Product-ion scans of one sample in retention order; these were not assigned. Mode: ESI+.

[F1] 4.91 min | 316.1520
93.063 36
105.029 900
105.067 44
107.043 240
133.061 205
134.061 52
145.059 83
146.066 41
147.078 54
149.056 999
150.058 88
155.057 38
161.139 37
183.118 38

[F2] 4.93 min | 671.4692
105.028 228
163.071 999
185.161 378
197.126 200
213.159 620
215.136 379
245.183 685
296.192 513
297.199 277
314.207 453
337.106 478
355.249 208
409.276 208
427.291 306

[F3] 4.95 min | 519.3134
162.050 73
173.125 59
180.102 56
213.124 90
241.186 58
280.142 59
286.171 74
310.176 58
348.228 59
443.262 67
447.289 545
448.289 176
464.275 69
519.311 999

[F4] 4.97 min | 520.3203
120.081 28
144.074 28
269.227 32
331.218 33
337.111 39
348.214 63
362.231 31
447.289 999
448.296 445
449.299 43
502.330 28
517.347 29
518.319 35
520.314 456

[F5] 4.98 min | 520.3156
121.097 16
135.118 29
229.071 16
348.222 15
357.184 16
362.221 23
389.242 26
390.255 18
413.227 16
447.292 999
447.366 19
448.293 305
449.297 49
520.313 297

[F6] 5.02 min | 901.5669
262.136 72
355.251 93
356.262 74
375.222 139
395.299 140
411.151 90
491.317 90
512.274 184
571.308 79
635.148 82
855.507 89
856.515 115
899.555 108
901.572 999

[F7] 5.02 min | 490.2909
86.092 105
116.065 196
121.060 37
173.076 39
229.152 85
234.147 999
234.184 31
235.151 155
262.141 83
413.250 42
429.230 35
447.240 69
465.254 79
466.259 35

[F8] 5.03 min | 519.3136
101.053 12
107.080 14
214.158 12
326.160 15
345.055 12
389.254 15
391.250 12
432.261 13
447.291 701
448.294 174
449.293 42
451.271 12
500.349 12
519.313 999

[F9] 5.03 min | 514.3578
131.067 641
302.136 137
369.211 154
415.218 315
416.226 140
429.230 135
430.232 129
447.243 448
448.237 154
465.252 480
466.259 272
483.268 117
484.271 149
512.271 999

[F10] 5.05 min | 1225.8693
355.260 126
356.266 32
373.272 381
374.274 101
391.282 368
392.285 123
393.290 19
409.292 191
410.297 45
799.580 21
817.582 999
818.586 591
819.587 147
820.592 36

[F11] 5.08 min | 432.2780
86.932 302
93.065 284
109.062 484
111.038 281
145.095 365
180.169 289
185.013 289
199.056 533
237.085 287
317.156 300
393.216 331
413.253 334
429.244 279
432.279 999

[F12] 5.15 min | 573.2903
116.068 204
120.075 196
154.047 154
170.079 200
172.094 123
263.135 306
283.162 999
284.163 410
311.157 281
355.184 127
357.270 129
365.140 172
379.291 146
571.302 140

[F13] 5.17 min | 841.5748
261.157 122
263.137 169
284.196 226
337.102 212
361.285 205
367.232 117
383.276 145
484.315 182
512.270 388
579.381 229
593.399 114
597.396 219
611.415 246
841.576 999

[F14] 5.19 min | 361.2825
105.029 999
105.063 83
111.061 75
129.066 69
142.071 137
159.076 64
163.071 670
164.075 153
175.067 55
178.090 67
207.130 79
227.180 57
324.292 69
341.311 68

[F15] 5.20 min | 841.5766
231.172 96
284.192 446
337.098 157
379.292 342
383.266 103
431.276 169
432.291 128
579.387 97
593.404 109
597.393 136
611.405 175
612.406 111
724.484 123
841.571 999

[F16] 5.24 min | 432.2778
119.083 137
121.098 143
135.114 159
147.113 212
159.114 158
162.130 116
169.124 119
195.057 124
257.120 116
269.188 150
335.187 125
355.260 144
395.250 119
432.275 999

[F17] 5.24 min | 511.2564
146.100 53
185.087 63
337.102 60
429.229 239
431.261 60
447.242 670
448.241 82
449.245 54
465.252 999
466.248 227
483.258 298
484.260 163
485.271 56
511.256 76

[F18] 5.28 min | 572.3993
103.069 189
109.095 114
116.066 101
119.081 137
122.106 100
131.065 999
149.058 93
180.099 117
189.114 95
315.171 81
337.104 171
348.114 89
355.262 134
379.182 81

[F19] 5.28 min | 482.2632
120.078 206
132.077 143
158.094 282
160.073 152
160.109 97
169.131 187
176.104 999
177.105 90
188.141 447
245.159 217
273.154 85
279.166 103
289.187 467
290.191 96

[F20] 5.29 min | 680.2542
243.103 12
337.103 465
338.108 89
339.110 20
365.133 999
366.137 230
367.146 11

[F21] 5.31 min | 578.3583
236.104 24
247.196 23
263.162 40
265.175 57
289.187 31
337.102 84
343.180 23
389.257 32
496.253 22
505.332 999
506.338 405
559.315 24
563.355 24
578.359 745

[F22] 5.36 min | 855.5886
185.126 241
245.183 146
284.199 367
298.211 332
328.217 154
369.290 183
397.280 326
399.256 159
427.297 147
480.318 134
593.401 276
611.414 158
612.420 131
855.588 999

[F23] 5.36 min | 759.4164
237.121 131
335.214 68
337.102 235
338.106 76
352.224 72
371.203 110
401.234 76
442.200 81
443.236 71
445.227 326
445.300 999
446.243 101
446.302 199
506.286 75

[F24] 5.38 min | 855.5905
185.126 131
245.182 95
284.194 375
298.212 140
328.219 111
369.284 110
397.277 236
459.316 75
480.314 183
498.325 96
593.401 171
611.411 160
724.502 107
855.590 999

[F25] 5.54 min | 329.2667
105.028 578
149.057 999
173.050 58
201.088 65
208.099 185
215.107 61
220.090 60
229.101 62
238.107 170
239.114 50
245.109 50
250.102 50
297.157 45
298.126 71

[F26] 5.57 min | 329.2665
91.049 47
105.029 434
125.093 37
149.056 999
164.068 33
202.095 80
207.090 38
208.097 155
209.108 87
216.113 48
227.105 99
233.107 34
238.106 46
298.130 84

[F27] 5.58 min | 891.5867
164.922 56
189.065 50
279.076 49
381.309 57
464.084 57
523.196 55
528.793 52
613.259 55
672.357 59
734.928 53
745.491 64
887.565 62
888.591 78
891.586 999

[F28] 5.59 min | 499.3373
107.083 92
162.052 183
165.123 91
189.121 101
199.994 88
251.152 91
257.188 105
312.097 98
320.219 89
397.257 99
414.244 93
437.824 96
453.288 103
499.339 999

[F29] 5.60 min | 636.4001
199.179 38
324.240 35
337.100 60
345.144 53
365.133 107
383.312 41
397.738 35
406.146 36
408.095 35
481.366 36
563.375 463
564.383 125
617.517 43
636.396 999

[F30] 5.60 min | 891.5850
131.066 44
163.040 44
183.071 53
337.113 59
397.253 49
445.222 45
457.231 56
499.347 47
500.330 49
597.771 58
728.220 46
831.391 45
889.576 49
891.591 999

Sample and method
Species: Mus musculus
Acquired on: maXis
Preparation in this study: Feces extracted overnight in 70:30 methanol-water, homogenized; C18 HPLC or UPLC with water-acetonitrile 0.1% formic acid gradient; Bruker maXis qTOF, positive-ion data-dependent MS/MS.
Strain: C57BL/6NHsd
Material: feces
Project: Letrozole Treated Mice Fecal Metabolome
Repository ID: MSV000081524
